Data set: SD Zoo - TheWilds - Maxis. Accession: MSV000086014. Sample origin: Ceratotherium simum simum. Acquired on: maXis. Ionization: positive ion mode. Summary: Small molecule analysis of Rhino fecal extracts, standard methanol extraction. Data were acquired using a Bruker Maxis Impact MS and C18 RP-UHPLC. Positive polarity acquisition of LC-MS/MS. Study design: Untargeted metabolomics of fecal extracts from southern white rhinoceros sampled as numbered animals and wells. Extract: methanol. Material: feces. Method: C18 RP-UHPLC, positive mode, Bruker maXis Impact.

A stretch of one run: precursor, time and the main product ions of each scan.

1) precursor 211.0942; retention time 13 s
84.961 298
104.942 92
118.922 151
120.955 195
121.955 138
122.951 167
128.943 97
132.948 124
136.931 176
137.950 87
138.964 235
139.965 286
140.963 735
149.963 128
150.957 268
154.942 95
156.975 572
157.976 683
158.973 983
164.967 83
167.959 99
173.969 301
174.987 342
175.988 335
176.984 999
185.970 156
186.967 161
204.980 88

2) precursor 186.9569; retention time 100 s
84.960 93
89.039 50
105.071 84
116.049 251
116.974 44
144.046 288
162.055 999

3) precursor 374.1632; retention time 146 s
101.059 38
112.078 37
133.064 63
137.023 39
151.075 67
154.087 47
193.072 60
206.083 43
209.066 33
328.161 79
329.162 38
356.152 221
357.156 91
358.162 35
374.164 999

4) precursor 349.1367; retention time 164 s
122.062 442
131.019 150
136.075 179
140.071 415
146.058 190
148.040 143
160.044 138
161.060 188
162.054 165
164.071 140
172.041 232
178.050 176
187.072 163
190.051 999
192.066 270
233.072 150
304.069 156
305.094 143

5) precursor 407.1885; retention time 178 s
267.138 35
284.100 31
289.103 30
347.216 30
349.182 368
350.185 72
407.189 999

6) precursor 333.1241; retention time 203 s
107.048 61
123.047 66
123.080 58
128.065 62
133.102 62
134.061 42
145.076 42
148.050 40
149.061 41
159.114 42
161.064 40
169.105 51
197.070 92
203.041 45
225.090 44
239.065 67
265.103 42
269.088 43
273.083 49
275.087 79
285.119 52
289.097 175
303.075 57
317.095 999
318.099 318
333.123 842

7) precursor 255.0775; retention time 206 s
93.072 63
107.084 73
108.045 224
117.030 57
120.044 282
133.099 56
136.040 551
146.026 93
147.059 51
148.040 216
149.064 46
151.039 63
165.073 46
178.053 64
195.098 73
226.075 50
227.082 73
253.139 49
255.076 999

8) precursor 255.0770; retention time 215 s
80.049 25
108.046 159
119.089 21
120.046 205
121.045 18
123.046 20
134.047 31
136.040 393
137.043 59
146.025 48
147.057 20
148.040 177
149.043 21
157.067 18
162.044 35
163.050 63
179.087 23
181.068 22
182.060 21
183.078 20
189.043 18
199.075 18
211.076 34
227.060 18
227.083 33
235.182 22
245.073 21
255.076 999

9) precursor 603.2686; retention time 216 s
227.060 207
245.071 478
246.074 51
263.081 624
264.085 79
281.089 41
415.164 999
416.168 241
417.167 56
433.174 56

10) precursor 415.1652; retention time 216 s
153.024 41
171.034 32
189.047 33
209.049 208
227.059 631
228.063 77
245.070 999
246.073 109
263.081 792
264.083 107
281.090 61
413.214 36
413.248 51
415.165 95

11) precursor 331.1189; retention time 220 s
107.050 153
145.066 78
163.075 72
179.082 110
181.065 69
197.099 129
199.074 160
200.077 100
207.084 78
209.062 142
209.093 63
219.084 149
221.096 349
222.104 100
225.092 597
226.098 212
227.071 73
231.081 475
232.085 200
235.079 112
237.091 385
245.071 95
247.077 229
249.091 999
250.096 164
265.085 112
267.099 117
317.096 100

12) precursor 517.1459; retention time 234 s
137.059 71
176.077 48
209.082 73
225.047 49
295.106 57
301.088 64
333.061 157
423.123 50
425.132 70
473.148 143
475.147 58
479.290 76
489.131 62
514.272 83
517.146 999

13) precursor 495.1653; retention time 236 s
123.041 47
137.057 45
195.141 33
252.072 44
253.086 34
259.085 83
307.242 36
311.138 33
315.142 39
333.067 33
347.137 32
367.135 32
371.127 43
381.118 43
395.127 150
405.113 36
413.139 212
414.139 81
423.124 999
424.132 165
425.131 42
441.135 113
450.205 31
459.148 96
460.142 49
480.255 56
492.267 36
493.287 85

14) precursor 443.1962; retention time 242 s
223.066 101
241.075 569
242.078 97
259.086 999
260.090 143
277.096 974
278.099 78
295.110 35
302.196 55
443.194 117

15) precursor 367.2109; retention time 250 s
93.074 55
119.082 55
143.082 59
161.135 57
197.081 79
209.074 129
218.161 62
221.079 74
237.111 94
253.104 56
259.051 81
279.075 110
280.094 55
297.047 60
307.074 101
307.153 69
309.176 69
311.104 153
339.099 999
340.105 121
365.198 139
367.207 595

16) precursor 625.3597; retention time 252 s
477.989 47
540.007 126
558.018 43
622.028 999
623.032 231

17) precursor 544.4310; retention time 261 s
86.097 31
142.123 240
143.128 33
227.211 83
244.239 270
245.240 47
286.250 103
312.269 31
314.246 101
315.247 33
437.335 87
455.349 49
506.401 38
508.410 56
524.406 393
525.411 96
526.415 74
542.416 999
544.432 566

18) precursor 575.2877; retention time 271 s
122.060 100
123.041 77
137.057 67
140.071 689
141.076 68
148.077 634
216.207 106
229.131 88
241.171 71
267.157 82
287.139 999
288.146 106
289.154 524
290.153 85
305.148 76
340.161 67
392.197 105
393.209 93
414.286 75
434.209 328
435.221 236
436.219 106
536.406 142
537.402 76
572.427 223
573.292 102
573.427 115
575.286 200

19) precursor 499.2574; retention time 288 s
123.043 31
251.094 83
269.107 297
270.110 32
273.107 37
287.117 627
288.120 82
305.128 999
306.131 118
323.138 65
499.258 114

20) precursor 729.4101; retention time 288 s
123.043 42
137.065 42
140.073 44
251.096 39
269.107 60
281.132 40
287.118 142
288.117 44
305.131 404
306.129 80
311.110 44
369.198 43
425.267 39
497.277 46
499.260 999
500.265 306
501.264 82
543.262 41

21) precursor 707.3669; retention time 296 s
126.091 59
181.088 57
237.110 51
290.105 105
323.094 45
333.126 53
343.175 49
345.188 68
357.171 43
397.183 72
421.176 46
439.187 126
457.199 175
458.203 77
470.270 80
522.252 100
546.268 55
564.265 55
565.294 61
566.284 53
580.265 78
582.277 339
583.281 161
595.350 72
596.351 62
689.346 70
707.365 999

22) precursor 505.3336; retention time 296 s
111.080 30
123.042 20
123.084 25
125.098 22
133.104 27
135.081 26
145.101 39
147.115 39
153.089 33
161.133 22
171.116 28
173.134 23
177.162 22
187.147 36
201.133 25
205.159 25
231.133 21
289.127 27
293.194 28
305.129 22
315.061 33
502.284 21
503.251 23
503.292 21
503.332 33
505.336 999

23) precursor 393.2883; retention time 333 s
105.068 35
123.041 43
159.121 51
209.133 109
213.039 43
275.173 69
292.203 164
302.186 195
358.256 51
376.259 999
377.263 168

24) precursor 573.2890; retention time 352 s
123.039 52
165.053 47
181.085 40
188.095 119
220.038 30
267.127 31
276.067 50
295.148 37
297.247 34
299.258 40
300.268 40
311.150 47
369.182 33
457.325 31
488.287 53
489.284 64
524.256 33
536.291 36
570.279 999
571.197 37
571.284 303

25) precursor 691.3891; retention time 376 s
152.072 10
166.006 10
181.086 15
197.077 17
222.111 13
223.092 11
251.120 10
265.145 10
335.199 14
379.180 13
385.192 10
435.250 10
462.251 15
479.242 13
506.243 27
507.252 10
534.316 30
578.305 17
619.332 135
620.329 60
621.343 13
635.325 10
689.390 21
691.389 999

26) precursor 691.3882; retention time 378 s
123.042 16
137.058 17
152.070 17
255.117 19
362.102 15
363.173 15
407.195 20
421.223 15
460.244 14
462.253 46
463.261 15
485.685 15
506.245 55
507.250 31
534.312 51
535.355 14
578.302 35
619.331 192
620.339 33
621.338 21
689.364 34
691.390 999

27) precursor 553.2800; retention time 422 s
123.045 32
181.081 39
237.109 39
251.128 29
295.151 42
311.145 32
453.266 35
479.276 29
481.295 30
522.229 172
523.237 77
523.269 160
524.276 60
525.278 56
526.290 35
535.275 29
551.268 871
551.358 90
553.280 999

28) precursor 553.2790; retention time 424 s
95.085 31
123.042 102
137.055 33
177.092 29
179.069 29
207.099 34
221.120 29
237.107 29
251.125 59
293.142 42
295.123 32
295.150 53
425.213 31
479.275 40
480.235 31
481.295 47
509.246 86
521.254 34
522.228 183
523.227 78
523.267 65
524.256 70
525.291 71
551.266 627
551.357 143
553.280 999

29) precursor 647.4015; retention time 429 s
107.085 38
125.022 40
137.063 43
193.087 41
237.112 40
263.139 38
307.159 39
311.146 45
335.197 59
341.158 39
343.220 86
345.238 67
349.204 39
373.228 57
435.263 48
462.261 107
534.313 40
575.347 135
576.344 59
591.337 40
645.400 50
647.401 999

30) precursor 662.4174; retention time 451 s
222.111 59
263.137 25
277.152 20
335.196 44
349.208 23
363.191 18
377.208 27
430.271 19
435.242 18
449.264 16
462.259 86
463.261 26
476.273 148
477.278 44
478.259 13
534.318 40
535.323 13
548.333 63
549.333 22
589.358 420
590.360 127
591.364 29
605.355 23
633.421 14
662.417 999

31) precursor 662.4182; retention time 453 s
150.053 19
222.111 55
263.137 25
277.155 22
335.196 40
349.211 30
363.191 17
377.206 32
430.270 17
435.248 23
449.263 15
462.259 99
463.262 20
476.275 173
477.277 44
534.316 48
548.332 68
549.336 20
589.358 473
590.361 158
591.367 29
605.355 18
633.420 18
662.418 999

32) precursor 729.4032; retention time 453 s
389.203 338
390.208 72
488.271 360
489.277 103
520.337 95
521.346 36
589.360 67
611.337 115
612.342 38
627.331 32
661.416 999
662.418 378
663.423 99
683.396 221
684.399 102

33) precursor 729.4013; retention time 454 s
389.204 329
390.209 70
488.272 354
489.278 59
520.335 81
521.341 31
589.364 99
611.341 133
627.333 65
661.417 999
662.418 428
663.421 97
683.395 274
684.402 92

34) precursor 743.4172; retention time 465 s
311.149 51
389.207 284
390.207 95
397.181 41
403.222 42
488.271 225
489.273 99
502.287 50
534.346 121
555.278 37
603.367 45
604.374 36
611.342 33
625.357 77
626.355 72
641.344 57
675.431 999
676.434 426
677.437 89
697.409 211
698.410 104
699.417 31
741.420 32

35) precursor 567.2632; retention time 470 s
111.084 34
123.042 120
165.089 32
193.082 44
197.081 57
197.114 34
209.079 37
237.106 50
249.114 41
277.146 44
295.148 44
307.148 34
323.167 34
335.188 33
477.269 32
495.276 76
509.215 37
510.225 124
511.229 42
521.251 32
523.269 240
524.243 354
525.246 187
539.266 165
540.265 36
549.248 54
565.280 106
567.262 999

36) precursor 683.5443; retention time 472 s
123.040 55
137.058 97
181.083 55
193.083 48
195.101 91
197.080 150
204.115 47
223.090 54
237.110 85
239.128 51
251.125 92
253.103 61
255.125 54
295.121 42
295.152 50
309.135 46
309.162 40
311.148 65
323.146 92
325.157 55
337.166 51
351.177 68
353.168 53
353.267 999
354.270 176
381.190 60
383.164 59
681.344 43

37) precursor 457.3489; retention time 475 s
95.089 31
97.066 40
121.065 73
123.042 121
137.057 59
145.066 29
149.139 29
155.070 31
165.053 44
179.070 47
193.085 91
195.097 52
197.075 51
207.101 33
209.079 38
237.113 76
261.129 33
271.112 31
279.118 38
283.111 35
295.157 56
401.310 37
457.349 999

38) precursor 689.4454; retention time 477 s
137.061 16
170.092 13
171.117 14
175.038 14
179.104 14
181.085 25
195.102 25
211.093 20
236.127 19
239.126 13
255.129 21
281.131 15
293.146 12
295.145 16
327.181 13
329.154 20
369.194 13
377.208 14
444.282 13
463.277 22
490.287 87
491.296 27
562.341 28
603.375 110
604.373 33
617.384 21
687.437 18
689.447 999

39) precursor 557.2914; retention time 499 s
123.042 999
137.058 615
139.114 291
163.078 512
165.050 346
179.069 544
179.107 535
181.084 720
195.099 676
223.062 455
223.097 522
225.044 525
235.134 327
237.110 938
251.127 861
283.109 483
285.010 618
295.152 557
296.153 307
297.138 378
301.209 500
309.162 291
311.143 560
355.076 643
357.069 365
409.216 317
555.267 330
557.296 723

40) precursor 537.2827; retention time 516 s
123.039 138
163.071 78
177.090 76
179.105 55
181.083 110
193.090 85
197.081 75
223.093 59
237.111 150
247.170 62
251.128 122
253.104 70
253.149 89
279.119 57
282.278 131
295.149 133
311.147 61
409.223 57
436.266 66
437.270 74
449.236 90
507.276 79
508.272 62
509.298 157
535.271 798
535.367 67
535.407 70
537.285 999

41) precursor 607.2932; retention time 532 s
123.042 217
137.060 76
158.965 74
197.084 123
197.116 61
200.953 103
209.078 95
237.107 146
251.123 114
265.102 93
267.121 88
269.136 59
293.102 72
295.147 68
305.137 101
307.152 97
309.169 65
311.146 114
321.130 65
323.144 64
353.197 57
365.207 58
379.174 69
505.223 61
547.271 262
548.270 107
604.459 86
607.293 999

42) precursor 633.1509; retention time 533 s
97.067 26
123.044 80
137.058 118
181.082 83
193.085 48
195.103 86
197.079 67
211.091 41
223.063 34
237.106 37
255.116 40
271.110 27
279.154 37
285.014 40
293.171 33
295.153 79
300.064 34
309.167 35
311.147 27
319.193 32
327.138 29
329.157 60
329.244 26
349.165 37
357.072 33
369.194 48
631.330 30
633.150 999

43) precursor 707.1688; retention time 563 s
123.041 68
137.058 43
175.035 21
179.074 27
179.105 22
181.082 71
195.104 20
209.079 20
211.096 33
216.925 20
226.953 22
237.110 65
255.123 35
281.132 31
295.150 42
300.066 25
321.172 20
323.148 35
327.184 21
335.183 23
351.177 23
355.069 43
357.071 39
369.185 37
401.171 28
479.539 27
705.389 51
707.170 999

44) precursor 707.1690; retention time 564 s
123.040 112
137.057 135
139.076 41
177.095 34
179.067 44
181.086 66
191.031 39
195.061 34
195.099 36
197.080 57
213.052 36
219.096 36
237.111 74
239.098 43
251.126 38
255.118 62
311.148 39
313.162 42
323.149 39
327.173 55
329.162 51
341.156 52
345.151 42
351.183 49
357.068 42
365.180 37
705.381 109
707.171 999

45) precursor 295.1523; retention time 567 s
90.977 91
119.089 39
123.041 238
123.081 52
137.060 112
158.967 60
165.087 57
179.068 944
181.083 50
195.101 246
196.104 79
221.115 43
223.091 59
233.114 66
235.093 160
235.131 147
237.109 999
238.112 74
293.135 88
295.153 336

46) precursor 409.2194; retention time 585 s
123.042 218
137.058 168
163.073 132
177.090 183
179.069 486
179.104 301
181.084 163
193.084 228
195.099 262
205.085 123
209.078 165
221.116 172
223.093 431
235.129 96
237.110 999
238.116 169
265.112 119
279.119 86
291.147 94
293.171 106
295.149 158
323.184 100
349.163 202
351.144 86
351.180 133
352.181 125
407.205 221
409.223 440

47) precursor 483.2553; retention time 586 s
123.042 592
137.057 166
139.071 114
177.089 143
179.068 532
179.104 160
181.083 413
193.085 212
195.099 303
197.082 127
209.080 171
209.115 126
223.093 231
235.130 302
237.111 999
242.847 107
251.126 250
253.142 147
265.104 105
295.150 425
296.154 114
309.166 121
335.183 128
351.175 115
353.195 106
481.243 155
481.276 209
483.256 317

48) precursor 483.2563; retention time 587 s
123.042 549
137.059 327
163.073 228
177.090 196
179.068 323
179.104 147
181.084 454
193.085 239
195.098 388
196.103 128
197.081 173
209.078 235
209.116 170
221.112 149
223.094 236
235.132 230
237.110 999
238.114 125
251.126 215
253.141 126
267.123 127
293.139 248
295.154 649
311.148 193
351.177 190
353.193 197
367.172 119
481.259 160

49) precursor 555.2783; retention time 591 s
123.042 669
137.057 310
165.052 126
179.068 277
179.103 170
181.086 431
193.084 212
195.100 360
197.080 185
209.079 161
211.094 174
223.093 190
235.132 232
237.110 999
251.127 350
253.104 234
253.146 131
267.122 227
293.137 165
295.154 282
309.165 133
311.151 347
351.180 165
365.191 150
369.188 133
553.264 147
553.296 224
555.286 327

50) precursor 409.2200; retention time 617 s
121.061 88
123.043 311
137.056 108
177.088 226
179.069 506
179.104 206
180.074 133
181.084 110
193.085 176
195.100 299
197.080 99
209.079 154
221.114 140
223.094 331
235.130 121
237.110 999
238.114 117
251.126 116
277.139 179
291.156 147
293.131 121
293.170 85
295.149 87
349.163 210
349.195 112
351.178 335
407.199 162
409.219 478

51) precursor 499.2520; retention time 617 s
121.063 191
123.042 774
137.058 363
158.964 219
179.069 261
181.083 612
193.086 273
195.100 690
197.079 481
209.078 198
211.091 141
223.091 243
235.133 273
237.111 999
251.089 168
251.124 285
253.143 182
255.121 202
267.122 189
279.122 145
295.153 423
309.166 363
325.163 159
367.171 136
369.189 247
497.237 243
497.267 287
499.253 155
